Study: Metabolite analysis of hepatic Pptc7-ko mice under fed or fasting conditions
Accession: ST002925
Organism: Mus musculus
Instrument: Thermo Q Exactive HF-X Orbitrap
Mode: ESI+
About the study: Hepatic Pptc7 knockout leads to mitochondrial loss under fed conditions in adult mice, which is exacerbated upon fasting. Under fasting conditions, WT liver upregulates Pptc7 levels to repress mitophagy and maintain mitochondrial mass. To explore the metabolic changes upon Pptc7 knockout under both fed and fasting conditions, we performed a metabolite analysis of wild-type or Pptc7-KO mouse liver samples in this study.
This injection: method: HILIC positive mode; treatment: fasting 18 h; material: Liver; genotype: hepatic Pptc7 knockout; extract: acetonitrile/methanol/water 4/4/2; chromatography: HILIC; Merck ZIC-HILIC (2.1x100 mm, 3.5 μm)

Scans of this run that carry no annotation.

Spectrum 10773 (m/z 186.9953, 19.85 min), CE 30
104.9928;100

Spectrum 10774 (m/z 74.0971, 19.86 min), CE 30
56.0502;12 57.0342;6 57.0454;6
74.0971;100

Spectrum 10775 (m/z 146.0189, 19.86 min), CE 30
57.0342;100 73.1036;28 87.0445;62
92.0951;32 101.0283;31 122.0337;27

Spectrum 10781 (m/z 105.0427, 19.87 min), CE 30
60.0815;52 60.9347;29 61.0849;100
62.0011;42 77.0479;30 78.8899;35
79.0551;33 100.9857;31

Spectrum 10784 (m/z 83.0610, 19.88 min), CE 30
56.0502;4 83.0610;100

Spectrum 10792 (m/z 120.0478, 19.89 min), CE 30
78.0012;2 78.9852;1 96.0117;29
96.9957;5 100.0218;2 102.0374;4
120.0479;100

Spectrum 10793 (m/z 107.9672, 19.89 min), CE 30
80.0500;44 81.0454;100

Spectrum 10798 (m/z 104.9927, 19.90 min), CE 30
59.0692;60 60.0815;96 61.0848;100
69.0575;41 79.0549;42

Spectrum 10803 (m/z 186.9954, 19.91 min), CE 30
104.9928;100

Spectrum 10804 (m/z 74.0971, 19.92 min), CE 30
56.0502;12 57.0342;6 57.0454;4
74.0971;100

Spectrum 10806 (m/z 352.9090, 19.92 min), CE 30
59.0177;15 74.1022;14 85.8925;15
92.9919;18 113.8727;14 120.9956;14
123.0945;19 147.9769;16 154.8797;15
185.9598;22 271.2457;25 334.8976;21
352.9091;100

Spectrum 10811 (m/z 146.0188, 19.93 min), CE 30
56.0502;38 57.0342;100 86.0606;46
98.0605;35

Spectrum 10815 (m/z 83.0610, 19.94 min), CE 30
55.0549;1 56.0502;5 83.0610;100

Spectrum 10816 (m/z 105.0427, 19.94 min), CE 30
51.9772;27 59.0691;42 60.0815;59
61.0848;100 80.0505;34 103.0544;41

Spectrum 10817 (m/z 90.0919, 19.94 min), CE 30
70.0658;6 72.0814;100 90.0919;49

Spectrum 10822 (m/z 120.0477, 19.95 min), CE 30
78.0011;2 78.9852;1 96.0116;29
96.9956;5 100.0218;2 102.0374;4
120.0478;100

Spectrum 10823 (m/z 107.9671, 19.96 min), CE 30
66.8841;25 80.0500;71 81.0452;100

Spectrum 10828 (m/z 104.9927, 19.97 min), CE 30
55.9255;43 59.9278;42 60.0815;80
61.0849;100 91.9652;39 101.9698;42

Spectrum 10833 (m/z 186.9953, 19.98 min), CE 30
104.9928;100

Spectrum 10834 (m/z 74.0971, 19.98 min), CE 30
56.0502;11 57.0342;6 57.0455;5
74.0971;100

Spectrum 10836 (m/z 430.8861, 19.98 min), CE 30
118.1105;10 142.1503;9 245.1951;10
366.6748;12 412.8744;29 430.8867;100

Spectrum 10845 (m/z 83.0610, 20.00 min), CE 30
55.0550;1 56.0502;5 83.0610;100

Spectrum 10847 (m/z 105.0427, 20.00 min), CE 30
60.0815;65 61.0849;100 78.9144;41
84.8735;42

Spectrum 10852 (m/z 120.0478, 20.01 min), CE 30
78.0012;2 96.0117;28 96.9956;5
100.0218;2 102.0374;4 120.0478;100

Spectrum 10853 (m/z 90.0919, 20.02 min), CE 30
70.0658;7 72.0815;100 90.0919;47

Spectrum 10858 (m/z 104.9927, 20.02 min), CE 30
59.0692;56 60.0814;77 61.0847;100
68.0476;34 69.9673;37 79.0547;48
96.9964;32

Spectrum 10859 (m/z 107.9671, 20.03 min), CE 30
53.0651;23 55.9203;25 80.0501;57
81.0453;100

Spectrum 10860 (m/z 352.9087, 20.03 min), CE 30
78.0898;17 93.9670;16 185.9598;44
235.2919;17 241.8511;17 271.2461;39
281.0272;19 317.6875;17 352.9089;100

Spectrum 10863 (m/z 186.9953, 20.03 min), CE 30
104.9927;100

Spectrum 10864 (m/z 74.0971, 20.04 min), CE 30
56.0502;12 57.0342;6 57.0454;6
74.0971;100

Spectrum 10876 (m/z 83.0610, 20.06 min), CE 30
55.0549;1 56.0502;5 83.0610;100

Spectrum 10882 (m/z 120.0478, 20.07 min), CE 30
78.0012;2 96.0116;30 96.9956;5
100.0217;2 102.0373;4 120.0478;100

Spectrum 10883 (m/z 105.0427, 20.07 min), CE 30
58.0655;33 59.0691;35 60.0814;90
61.0848;100 63.0424;31 79.0547;52
82.0263;33 95.0495;36

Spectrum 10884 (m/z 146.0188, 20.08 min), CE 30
57.0342;100 72.0450;46 81.9414;34
86.0605;79 87.0447;74 119.1571;37

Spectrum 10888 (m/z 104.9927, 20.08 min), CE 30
60.0814;60 61.0849;100 62.9117;36
79.0549;55

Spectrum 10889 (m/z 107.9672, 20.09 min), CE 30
80.0500;61 81.0453;100 85.8910;33
100.8689;25

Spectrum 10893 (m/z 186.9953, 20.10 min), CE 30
104.9928;100

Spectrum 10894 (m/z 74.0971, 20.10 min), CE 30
56.0502;12 57.0342;6 57.0455;8
74.0971;100

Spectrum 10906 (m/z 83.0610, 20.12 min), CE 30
55.0549;1 56.0502;5 83.0610;100

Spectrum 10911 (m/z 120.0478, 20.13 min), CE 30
78.0011;2 78.9852;1 96.0116;29
96.9956;5 100.0217;2 102.0374;4
120.0478;100
